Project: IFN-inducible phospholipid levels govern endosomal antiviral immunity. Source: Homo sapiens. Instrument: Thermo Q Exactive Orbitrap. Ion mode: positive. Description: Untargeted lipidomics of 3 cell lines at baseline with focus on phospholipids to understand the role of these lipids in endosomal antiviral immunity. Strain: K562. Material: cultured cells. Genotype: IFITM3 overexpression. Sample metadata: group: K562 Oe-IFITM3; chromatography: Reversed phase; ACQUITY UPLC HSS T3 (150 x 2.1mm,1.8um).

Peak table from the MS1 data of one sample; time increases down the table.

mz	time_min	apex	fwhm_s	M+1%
131.1180	11.56	5.7e4	222	-
640.6234	11.56	3.4e4	7	38
785.6618	11.56	2.1e4	3	-
427.3782	11.56	1.7e4	91	-
310.3101	11.56	1.5e4	110	-
183.1940	11.56	1.4e4	5	-
266.2112	11.56	1.4e4	64	-
939.7946	11.56	1.3e4	3	-
253.2159	11.56	9.6e3	88	-
979.8378	11.56	8.2e3	7	-
726.6955	11.56	2.6e4	5	-
946.7850	11.56	2.4e4	6	74
368.3392	11.56	2.2e4	5	-
155.2094	11.56	2.0e4	18	-
155.1015	11.56	2.0e4	14	-
875.7150	11.56	1.8e4	9	-
722.7374	11.56	1.7e4	3	-
141.0928	11.56	1.6e4	11	-
715.5912	11.56	1.1e4	7	-
216.1959	11.56	1.0e4	114	-
863.6897	11.58	6.8e4	4	69
642.6024	11.58	3.3e4	9	51
1051.8781	11.58	1.3e4	18	-
155.1667	11.58	1.3e4	14	-
370.2949	11.58	1.2e4	30	-
163.0753	11.58	1.2e4	89	-
169.1337	11.58	1.1e4	95	-
728.6035	11.58	1.0e4	18	-
1033.8671	11.59	1.6e4	38	-
252.2432	11.59	1.5e4	93	-
918.7684	11.59	1.1e4	10	-
282.2790	11.59	1.1e4	37	-
127.0833	11.59	9.7e3	7	-
858.7543	11.61	4.1e4	7	67
912.7850	11.61	3.6e4	7	-
1074.9121	11.61	3.4e4	51	-
654.6392	11.61	3.1e4	8	45
213.1597	11.61	1.9e4	288	-
225.2324	11.61	1.2e4	82	-
417.3358	11.61	8.9e3	5	-
773.6618	11.62	4.0e4	4	46
799.6775	11.62	3.1e4	5	-
495.4402	11.62	2.3e4	5	-
185.1922	11.62	1.8e4	213	-
852.7986	11.62	1.3e4	4	-
1390.1781	11.62	1.1e4	40	-
155.1480	11.64	7.1e4	37	-
741.6515	11.64	3.4e4	4	-
705.5819	11.64	2.7e4	3	-
197.1974	11.64	2.4e4	7	-
174.1489	11.64	9.8e3	16	-
141.1327	11.65	5.8e4	66	-
851.7016	11.65	3.7e4	30	40
213.1960	11.65	3.6e4	226	-
825.6929	11.65	3.5e4	4	49
913.7960	11.65	3.3e4	13	53
169.1625	11.65	3.1e4	58	-
877.7242	11.65	2.6e4	4	53
1267.9785	11.65	1.8e4	52	-
170.1175	11.65	1.2e4	101	-
363.2527	11.65	1.1e4	7	-
948.8002	11.67	7.2e4	7	67
656.6182	11.67	3.0e4	7	-
910.7831	11.67	2.2e4	5	54
787.6764	11.67	2.2e4	4	-
509.4559	11.67	1.5e4	11	-
154.1230	11.67	1.3e4	122	-
937.8002	11.67	1.1e4	3	-
129.1104	11.68	2.0e4	174	-
183.1939	11.68	1.5e4	14	-
141.1338	11.70	4.5e4	8	-
927.8054	11.70	3.7e4	5	34
128.1202	11.70	3.3e4	291	-
813.6933	11.70	1.9e4	5	-
1032.8650	11.70	1.9e4	57	-
903.7396	11.70	1.8e4	5	-
754.7270	11.70	1.6e4	4	-
940.8174	11.70	1.5e4	11	-
839.7091	11.70	1.4e4	4	-
974.8153	11.70	1.3e4	4	-
156.1020	11.70	1.2e4	33	-
199.1440	11.70	9.2e3	8	-
886.7847	11.71	6.8e4	5	65
143.1260	11.71	3.7e4	209	-
668.6546	11.71	2.9e4	5	47
1094.9251	11.71	2.0e4	51	-
1224.9287	11.71	1.4e4	52	100
936.7999	11.71	1.4e4	5	-
224.2121	11.73	6.1e4	178	16
169.1638	11.73	3.0e4	24	-
140.1071	11.73	1.8e4	259	-
670.6338	11.73	1.7e4	7	-
170.1479	11.73	1.5e4	27	-
224.0006	11.73	9.0e3	5	-
164.1434	11.73	7.5e3	4	-
141.1443	11.74	6.4e4	214	-
199.1805	11.74	5.9e4	305	-
157.1609	11.74	4.9e4	256	-
523.4714	11.74	3.7e4	8	32
173.1285	11.74	3.5e4	188	-
801.6925	11.74	3.1e4	5	58
155.2076	11.74	2.1e4	9	-
843.6807	11.74	2.0e4	3	-
155.1747	11.74	1.9e4	18	-
141.1563	11.74	1.6e4	20	-
817.6669	11.74	1.4e4	3	-
214.2165	11.74	8.6e3	7	-
853.7251	11.76	4.4e4	4	51
827.7090	11.76	3.3e4	5	-
869.6982	11.76	3.0e4	4	-
549.4875	11.76	2.6e4	5	-
895.7117	11.76	2.1e4	4	66
141.1851	11.76	1.8e4	35	-
282.2542	11.76	1.7e4	201	-
186.1489	11.76	1.5e4	220	-
976.8308	11.76	1.5e4	5	70
575.5025	11.76	1.5e4	4	-
915.8137	11.77	5.2e4	7	-
879.7400	11.77	4.6e4	5	61
941.8261	11.77	4.1e4	5	57
905.7556	11.77	2.6e4	5	-
939.8115	11.77	2.2e4	10	-
938.8137	11.77	2.0e4	5	-
601.5200	11.77	1.2e4	5	-
209.1536	11.77	9.3e3	19	-
253.1798	11.77	8.7e3	9	-
682.6701	11.79	2.4e4	7	-
157.1546	11.79	8.7e3	7	-
136.0872	11.80	1.7e4	199	-
189.1385	11.80	1.1e4	70	-
127.0831	11.80	9.5e3	97	-
931.7705	11.80	9.4e3	4	-
537.4872	11.82	2.8e4	13	-
815.7084	11.82	2.1e4	5	-
856.7759	11.82	2.1e4	3	-
227.1751	11.82	1.7e4	108	-
401.1592	11.82	1.6e4	143	-
684.6480	11.82	1.4e4	5	-
128.1290	11.82	1.0e4	104	-
237.1848	11.82	1.0e4	13	-
914.8163	11.82	4.6e4	5	-
882.7918	11.82	2.3e4	9	-
132.1339	11.82	1.5e4	7	-
978.8465	11.85	2.8e4	6	58
806.7581	11.85	1.9e4	8	73
780.7426	11.85	4.2e4	4	49
696.6856	11.85	2.9e4	4	59
385.3465	11.85	2.3e4	277	-
183.1788	11.85	2.0e4	38	-
141.1204	11.85	1.5e4	49	-
438.3790	11.85	1.2e4	16	-
172.1695	11.85	1.1e4	128	-
159.0416	11.85	1.0e4	102	-
459.3506	11.85	9.7e3	28	-
395.3115	11.85	9.2e3	9	-
197.1536	11.85	8.7e3	15	-
186.1853	11.85	7.4e3	5	-
881.7556	11.88	8.9e4	4	44
943.8425	11.88	6.8e4	4	71
577.5183	11.88	6.7e4	5	41
897.7299	11.88	5.8e4	4	67
551.5026	11.88	4.5e4	7	38
907.7703	11.88	4.4e4	5	50
923.7454	11.88	3.9e4	4	58
603.5338	11.88	3.6e4	4	55
855.7400	11.88	3.5e4	5	-
141.1280	11.88	3.5e4	213	-
871.7129	11.88	3.2e4	4	-
829.7250	11.88	2.2e4	4	-
940.8313	11.88	1.4e4	4	-
174.1489	11.88	1.1e4	98	-
127.1631	11.88	9.1e3	93	-
256.1906	11.88	8.4e3	5	-
908.8064	11.88	4.2e4	5	71
832.7739	11.88	2.6e4	7	56
211.2168	11.88	2.1e4	204	-
146.1176	11.88	2.1e4	267	-
127.1180	11.88	2.0e4	17	-
883.7970	11.88	1.5e4	7	-
141.1431	11.90	6.1e4	61	-
127.1277	11.90	3.4e4	51	-
968.8479	11.90	1.1e4	7	-
710.7014	11.91	2.2e4	6	-
794.7589	11.91	1.3e4	5	-
969.8566	11.91	1.3e4	5	-
263.2369	11.91	9.9e3	14	-
230.1398	11.91	7.5e3	7	-
210.1965	11.93	2.4e4	136	-
171.1764	11.93	2.3e4	204	-
134.1446	11.93	9.6e3	12	-
685.6159	11.93	8.6e3	9	-
916.8314	11.94	8.7e4	5	-
910.8213	11.94	8.1e4	4	68
155.1607	11.94	6.7e4	14	-
954.8422	11.94	6.1e4	12	73
884.8061	11.94	5.7e4	5	66
858.7901	11.94	3.3e4	9	67
238.2276	11.94	2.4e4	151	-
169.1770	11.94	2.4e4	14	-
155.2086	11.94	2.1e4	32	-
